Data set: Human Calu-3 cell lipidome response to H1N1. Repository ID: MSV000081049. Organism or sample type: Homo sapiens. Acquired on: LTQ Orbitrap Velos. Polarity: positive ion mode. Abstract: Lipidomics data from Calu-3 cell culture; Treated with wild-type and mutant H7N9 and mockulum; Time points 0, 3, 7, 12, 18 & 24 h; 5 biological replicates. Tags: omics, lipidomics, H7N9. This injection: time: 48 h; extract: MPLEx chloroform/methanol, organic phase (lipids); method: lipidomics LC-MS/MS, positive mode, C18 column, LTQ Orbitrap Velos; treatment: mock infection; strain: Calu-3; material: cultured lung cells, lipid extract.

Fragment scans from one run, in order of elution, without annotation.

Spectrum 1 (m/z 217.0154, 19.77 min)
155.0684 (999), 217.0153 (794), 177.0062 (719), 173.0784 (373), 111.0428 (362), 138.9910 (342), 187.0015 (231), 114.0900 (210), 120.9806 (129), 161.0940 (110), 147.1150 (106), 161.1302 (87), 133.0990 (75), 157.0953 (68), 202.0742 (65), 175.9830 (64), 119.0843 (63), 115.0491 (61)

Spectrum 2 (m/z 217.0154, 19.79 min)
157.1013 (999), 198.9278 (452), 173.0744 (375), 175.9632 (356), 155.0510 (228), 200.0184 (143), 161.1292 (135), 115.0729 (117), 159.0750 (97), 157.9625 (69), 140.9553 (49), 171.1028 (47), 185.1846 (43), 189.2025 (37), 175.0993 (34), 178.9710 (21)

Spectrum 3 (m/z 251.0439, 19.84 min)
233.1018 (999), 174.9525 (590), 191.0906 (161), 209.1297 (149), 193.1548 (121), 215.2610 (118), 177.0835 (98), 117.0891 (78), 99.1236 (58), 123.0869 (51), 194.9901 (48), 234.1071 (48), 207.1506 (45), 194.1071 (42), 153.0894 (39), 205.2134 (39), 151.9911 (39), 139.1513 (38)

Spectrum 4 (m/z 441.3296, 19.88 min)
441.3324 (999), 423.3149 (276), 185.0738 (105), 424.2247 (78), 213.1068 (76), 269.2753 (64), 383.2501 (60), 381.1597 (47), 353.0661 (46), 273.1072 (40), 199.1666 (40), 313.3742 (38), 129.1212 (33), 255.3166 (31), 109.0806 (29), 283.2475 (25), 409.2132 (24), 397.1295 (22)

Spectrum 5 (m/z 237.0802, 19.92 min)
195.0337 (999), 116.9668 (771), 134.9771 (103), 237.0814 (54), 152.9873 (27)

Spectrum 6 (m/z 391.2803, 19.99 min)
148.9753 (999), 279.1026 (995), 113.1419 (301), 373.2310 (300), 261.0942 (215), 167.1083 (157), 374.1823 (67), 333.1793 (47), 345.2626 (29), 350.2803 (29), 260.1278 (29), 291.2225 (27), 277.3158 (26), 363.4411 (25), 251.1802 (22), 262.2029 (22), 195.1308 (21), 243.2045 (20)

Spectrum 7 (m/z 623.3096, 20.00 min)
443.2301 (999), 605.2874 (138), 282.9593 (91), 477.3937 (23), 381.2574 (23)

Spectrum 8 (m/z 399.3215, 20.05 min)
399.3216 (999), 381.3108 (342), 199.0704 (175), 109.0637 (128), 271.2024 (121), 97.0638 (113), 299.1581 (61), 269.1868 (49), 111.0429 (38), 127.1103 (34), 129.0531 (33), 257.1870 (31), 363.3008 (30), 109.0999 (24), 296.2920 (24), 299.2338 (23), 143.0089 (19), 203.1404 (17)

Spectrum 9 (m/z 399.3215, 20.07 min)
381.3306 (999), 299.1319 (528), 255.1566 (158), 271.2144 (102), 199.0555 (80), 363.3236 (78), 257.2100 (70), 269.2076 (54), 295.1730 (43), 285.2558 (33), 371.3266 (30), 203.1254 (28), 273.2693 (26), 321.2382 (23), 343.3007 (23), 127.0901 (23), 353.2948 (22), 217.1745 (21)

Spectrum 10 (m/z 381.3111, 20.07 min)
381.3105 (999), 173.0939 (200), 269.1866 (200), 255.1709 (93), 363.2997 (64), 109.0999 (60), 149.0942 (49), 95.0845 (43), 259.2388 (41), 245.2232 (38), 121.0997 (35), 147.1149 (31), 159.1148 (31), 325.0894 (30), 127.1103 (29), 213.1611 (29), 123.1153 (29), 175.1096 (27)

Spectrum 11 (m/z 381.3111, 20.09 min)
363.2874 (999), 269.1734 (828), 255.1797 (469), 325.1976 (342), 173.0574 (226), 245.2264 (194), 323.2294 (140), 227.1439 (106), 253.2556 (97), 215.1429 (88), 149.0928 (84), 213.1783 (82), 271.3231 (82), 283.1358 (77), 237.1780 (76), 163.1481 (76), 203.1353 (72), 307.2616 (68)

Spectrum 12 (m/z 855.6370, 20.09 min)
769.4606 (999), 184.0706 (615), 465.2321 (162), 670.4758 (100), 463.2070 (85), 655.2672 (79), 562.4533 (73), 610.3055 (69), 106.0795 (68), 497.4365 (62), 341.0197 (62), 485.8896 (59), 321.8695 (58), 115.0090 (54)

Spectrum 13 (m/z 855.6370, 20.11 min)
769.5737 (999), 838.4615 (704), 768.5748 (486), 797.0009 (385), 837.5129 (324), 811.5283 (304), 670.5841 (300), 502.3641 (269), 726.3881 (197), 757.7390 (188), 636.0270 (183), 573.5149 (171), 839.0870 (166), 627.5450 (149), 739.2512 (119), 648.7383 (119), 599.4585 (117), 525.0607 (111)

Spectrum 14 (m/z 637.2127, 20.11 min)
581.2355 (999), 525.1726 (461), 491.3281 (382), 463.2964 (317), 393.0807 (199), 184.0706 (117), 381.1462 (85), 337.0195 (80), 113.0586 (75), 197.0761 (60), 469.1124 (58), 169.0457 (44), 469.3465 (43), 427.2710 (41), 449.2866 (35), 477.3160 (31), 124.9101 (27), 393.0173 (26)

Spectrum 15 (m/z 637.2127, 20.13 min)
581.3124 (999), 491.4148 (173), 619.1840 (153), 628.4811 (148), 463.3268 (111), 620.1834 (86), 574.2354 (40), 577.2983 (33), 409.2285 (31), 602.5204 (30), 576.2674 (26), 505.3863 (25), 427.2256 (22), 477.3688 (21), 387.3231 (21)

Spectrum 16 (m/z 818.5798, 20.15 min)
633.6383 (999), 800.6035 (255), 731.5833 (135), 677.3634 (101), 633.0121 (84), 759.6290 (75), 801.8475 (75), 569.5551 (70), 720.4520 (67), 782.9011 (60), 613.4924 (53), 757.4678 (51), 664.5847 (48), 622.4486 (46), 786.5586 (43), 776.5491 (42), 715.6661 (42), 773.6542 (41)

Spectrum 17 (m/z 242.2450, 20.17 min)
224.1195 (999), 225.2025 (306), 164.0822 (209), 184.2172 (157), 207.1702 (118), 200.1360 (83), 183.1717 (60), 208.0456 (59), 138.1413 (48), 156.9296 (43), 214.0552 (31), 172.2064 (24), 142.0696 (20)

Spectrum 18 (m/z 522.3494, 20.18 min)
184.0711 (999), 104.1060 (483), 522.3485 (161), 504.3384 (90), 339.2853 (28), 258.1072 (24)

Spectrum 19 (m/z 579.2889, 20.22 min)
391.0059 (999), 147.1149 (500), 327.0353 (266), 523.0980 (227), 163.0134 (201), 279.0147 (197), 441.3492 (196), 309.0249 (180), 162.9111 (178), 117.0086 (172), 147.0186 (143), 519.2988 (118), 297.0247 (117), 372.9962 (112), 409.1095 (95), 223.0488 (88), 467.0342 (87), 279.1104 (85)

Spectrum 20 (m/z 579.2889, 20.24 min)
465.1687 (999), 523.1481 (665), 391.0176 (318), 549.1724 (237), 467.0324 (211), 561.4940 (143), 519.3481 (135), 524.1852 (126), 562.3577 (74), 441.4777 (70), 520.4580 (70), 439.3737 (69), 409.1141 (66), 570.8243 (60), 327.1584 (54), 521.4460 (54), 335.2211 (51), 279.0226 (50)

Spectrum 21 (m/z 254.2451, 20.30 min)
237.2104 (999), 219.1602 (375), 236.1592 (329), 194.1711 (108), 195.1184 (84), 196.1071 (64), 137.1178 (63), 212.1320 (44), 208.2341 (36), 198.1962 (34), 123.1107 (32), 114.0624 (28), 169.1081 (25), 191.2301 (24), 111.1094 (23), 193.0395 (22), 138.1741 (21), 156.1186 (21)

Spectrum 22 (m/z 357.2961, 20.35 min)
316.8545 (999), 115.0377 (928), 267.9648 (342), 326.8497 (237), 287.0035 (141), 227.9226 (130), 266.2808 (58), 117.0683 (55), 339.2277 (47), 339.2561 (44), 328.2840 (41), 350.9731 (35), 105.0695 (33)

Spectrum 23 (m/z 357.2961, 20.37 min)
245.1002 (999), 115.0362 (414), 339.1586 (295), 227.1782 (245), 132.9770 (180), 340.1639 (122), 340.9929 (106), 113.1259 (78), 325.3037 (56), 299.2532 (36), 315.1358 (31), 171.0545 (30), 265.2479 (27), 297.2590 (24), 301.1803 (24), 223.0641 (21), 294.9424 (21)

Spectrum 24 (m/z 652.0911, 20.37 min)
219.1713 (999), 220.1745 (601), 184.0709 (508), 596.2535 (288), 143.0684 (241), 163.1095 (194), 115.0737 (104), 164.1129 (72), 540.1902 (67), 595.2534 (62), 133.0841 (59), 171.0632 (44), 477.3127 (38), 547.0555 (32), 308.8036 (29), 207.9970 (27), 556.0471 (25), 450.0324 (25)

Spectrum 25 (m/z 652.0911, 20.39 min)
635.0475 (999), 596.3419 (168), 171.0907 (117), 219.1637 (95), 595.3807 (73), 635.6622 (70), 633.7277 (64), 143.0836 (24), 220.1025 (23)

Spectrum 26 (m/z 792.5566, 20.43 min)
607.5172 (999), 705.5585 (301), 774.3719 (200), 732.5321 (198), 707.3639 (193), 605.6832 (128), 694.7008 (120), 775.3239 (118), 733.5708 (112), 559.9245 (95), 606.6342 (93), 719.3003 (87), 672.3221 (85), 684.3087 (73), 625.1139 (67), 595.6587 (63), 295.8490 (63), 675.6448 (62)

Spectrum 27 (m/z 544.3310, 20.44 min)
485.2576 (999), 104.1059 (556), 544.3298 (249), 146.9799 (56), 339.2847 (26)

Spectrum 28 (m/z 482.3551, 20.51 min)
104.1059 (999), 482.3537 (341), 184.0709 (214), 133.0843 (60), 124.9984 (44)

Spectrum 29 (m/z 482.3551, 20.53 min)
465.3624 (999), 104.0505 (400), 283.2013 (282), 464.3493 (195), 341.2778 (123), 473.9399 (83), 482.3552 (82), 270.2507 (36), 339.3330 (23)

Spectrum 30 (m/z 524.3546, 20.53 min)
184.0710 (999), 104.1059 (319), 185.0745 (251), 186.0753 (161), 105.1091 (107), 524.3560 (74), 463.2138 (63), 506.3464 (52), 167.9778 (36), 124.9981 (25)
